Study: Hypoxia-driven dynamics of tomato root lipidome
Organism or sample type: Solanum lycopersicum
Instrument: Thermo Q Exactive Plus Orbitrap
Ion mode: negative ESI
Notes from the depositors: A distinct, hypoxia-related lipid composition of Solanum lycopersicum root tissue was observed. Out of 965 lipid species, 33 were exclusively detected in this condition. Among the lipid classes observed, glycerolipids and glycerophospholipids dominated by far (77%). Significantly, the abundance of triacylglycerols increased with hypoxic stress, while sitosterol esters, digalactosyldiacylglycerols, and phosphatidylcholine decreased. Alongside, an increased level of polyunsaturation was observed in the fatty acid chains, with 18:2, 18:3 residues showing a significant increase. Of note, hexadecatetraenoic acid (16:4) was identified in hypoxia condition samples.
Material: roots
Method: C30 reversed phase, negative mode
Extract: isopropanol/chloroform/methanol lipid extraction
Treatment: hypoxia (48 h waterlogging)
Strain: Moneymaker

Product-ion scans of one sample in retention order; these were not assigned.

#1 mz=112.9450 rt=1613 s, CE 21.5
[68.9942:9999] | [59.0487:146] | [70.0383:129]

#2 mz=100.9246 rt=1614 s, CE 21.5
[100.9245:9999] | [80.0125:376]

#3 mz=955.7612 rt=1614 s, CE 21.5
[612.6189:9999] | [616.6755:8031] | [248.2253:7592] | [616.8611:7475] | [343.1807:7343] | [198.1023:6830] | [70.9293:6279]

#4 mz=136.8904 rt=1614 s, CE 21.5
[136.8905:9999] | [93.0334:1093] | [93.0444:596]

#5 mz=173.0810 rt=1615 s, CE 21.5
[173.0809:9999] | [111.0802:6567] | [129.8776:1406] | [145.0859:689]

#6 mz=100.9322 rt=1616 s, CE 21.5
[100.9321:9999] | [70.8777:866]

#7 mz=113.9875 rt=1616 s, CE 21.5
[68.9942:9999] | [69.9976:8593] | [113.9875:1606] | [59.0486:464] | [97.9299:331] | [57.0329:231]

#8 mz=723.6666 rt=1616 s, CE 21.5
[723.6664:9999] | [679.6783:467] | [585.0486:182] | [116.0104:168] | [641.6622:161] | [54.0628:152] | [124.0203:150]

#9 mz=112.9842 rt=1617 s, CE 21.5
[68.9942:9999] | [112.9842:1039] | [59.0488:155]

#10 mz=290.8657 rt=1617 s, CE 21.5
[258.8757:9999] | [164.8880:1085] | [112.9842:485] | [251.7566:254]

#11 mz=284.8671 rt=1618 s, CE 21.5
[252.8772:9999] | [112.9842:2810] | [158.8895:1064] | [262.8976:437] | [80.0556:384]

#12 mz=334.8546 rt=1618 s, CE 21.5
[244.8230:9999] | [243.8176:665] | [244.7974:451] | [224.8244:338] | [160.8911:305]

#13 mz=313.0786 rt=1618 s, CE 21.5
[91.0205:9999] | [75.0071:2658] | [213.1887:715] | [112.9842:696] | [171.0972:669] | [163.8391:631] | [106.0121:630] | [74.9888:571]

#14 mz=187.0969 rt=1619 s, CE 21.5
[187.0968:9999] | [125.0957:4960] | [159.8927:3449] | [158.8920:2839] | [143.8980:2009] | [142.8973:1376] | [115.9201:423] | [99.9241:395]

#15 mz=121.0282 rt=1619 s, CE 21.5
[121.0281:9999] | [69.9577:2717] | [69.9619:472]

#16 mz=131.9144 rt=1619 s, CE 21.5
[115.9193:9999] | [70.6217:2583] | [99.9243:1699] | [100.9323:479] | [113.2392:381] | [61.1720:329] | [60.1239:327] | [59.3969:297]

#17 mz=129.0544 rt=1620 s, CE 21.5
[85.0278:9999] | [129.0550:7021] | [58.9996:4990]

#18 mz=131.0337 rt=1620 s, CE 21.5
[87.0438:9999] | [113.9245:7197] | [99.9244:4135] | [85.0643:3137]

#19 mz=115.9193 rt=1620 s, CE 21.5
[115.9193:9999] | [99.9243:1291]

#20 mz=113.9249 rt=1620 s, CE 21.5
[68.9942:9999] | [69.9976:7948] | [113.9249:2732] | [59.0487:423] | [97.9302:359] | [57.0330:232]

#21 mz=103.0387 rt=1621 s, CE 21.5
[57.0331:9999] | [59.0486:2365] | [103.0384:1933] | [53.0235:815]

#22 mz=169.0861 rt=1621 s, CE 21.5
[125.0958:9999] | [169.0858:4069] | [125.0594:855] | [154.0428:824] | [123.0799:752]

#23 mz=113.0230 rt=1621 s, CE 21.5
[68.9942:9999] | [59.0487:163]

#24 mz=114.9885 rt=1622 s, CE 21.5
[68.9942:9999] | [99.9244:7279] | [97.9297:1771] | [95.0824:694] | [53.0490:646]

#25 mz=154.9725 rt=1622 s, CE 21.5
[112.9842:9999] | [60.9856:2346] | [68.9942:1784] | [58.9900:1034] | [154.9727:287] | [101.0371:167] | [150.9670:104]

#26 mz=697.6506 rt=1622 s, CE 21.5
[697.6508:9999] | [653.6600:547]

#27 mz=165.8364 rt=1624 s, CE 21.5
[165.8364:9999] | [70.9363:1484] | [149.0083:918] | [150.0085:696] | [70.9404:604]

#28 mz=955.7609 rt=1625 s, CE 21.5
[852.4647:9999] | [432.8312:8212] | [508.9505:7763] | [240.1701:7758] | [88.1236:7260]

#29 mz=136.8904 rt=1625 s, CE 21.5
[136.8905:9999] | [93.0329:732] | [93.0442:482] | [51.9350:190]

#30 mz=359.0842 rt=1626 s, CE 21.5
[91.0205:9999] | [112.9842:2246] | [282.9441:1568] | [142.1726:1461]

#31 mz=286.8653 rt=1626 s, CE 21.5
[254.8754:9999] | [112.9841:2263] | [160.8876:1277] | [223.8051:646] | [96.0485:603]

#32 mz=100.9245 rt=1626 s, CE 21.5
[100.9245:9999] | [69.0521:407]

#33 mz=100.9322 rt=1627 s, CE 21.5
[100.9322:9999] | [70.8773:1282]

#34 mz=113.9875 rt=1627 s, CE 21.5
[68.9942:9999] | [69.9976:8612] | [113.9877:2002] | [97.9296:624] | [59.0487:605] | [57.0330:290] | [98.9110:256] | [54.0354:228] | [75.0924:219] | [75.0881:218]

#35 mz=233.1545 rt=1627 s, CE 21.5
[233.1544:9999] | [70.8969:671] | [138.9986:477] | [188.9425:429] | [70.9009:283] | [83.0488:274] | [112.9839:177] | [105.0813:165] | [84.0675:155]

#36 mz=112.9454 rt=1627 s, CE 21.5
[68.9942:9999] | [59.0487:184]

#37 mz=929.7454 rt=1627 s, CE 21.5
[69.7999:9999] | [97.2673:1012] | [909.1793:889] | [222.8282:811] | [303.8418:793] | [176.4934:710]

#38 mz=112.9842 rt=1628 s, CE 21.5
[68.9942:9999] | [112.9842:911] | [59.0486:176]

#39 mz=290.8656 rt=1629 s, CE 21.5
[258.8757:9999] | [164.8880:554] | [112.9847:355] | [290.8660:349] | [133.0853:265] | [98.1368:248] | [68.9757:198]

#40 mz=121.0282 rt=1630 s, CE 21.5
[121.0282:9999] | [97.2648:687] | [97.2702:500] | [71.2189:392] | [67.9065:319] | [50.4759:293] | [52.1545:284]
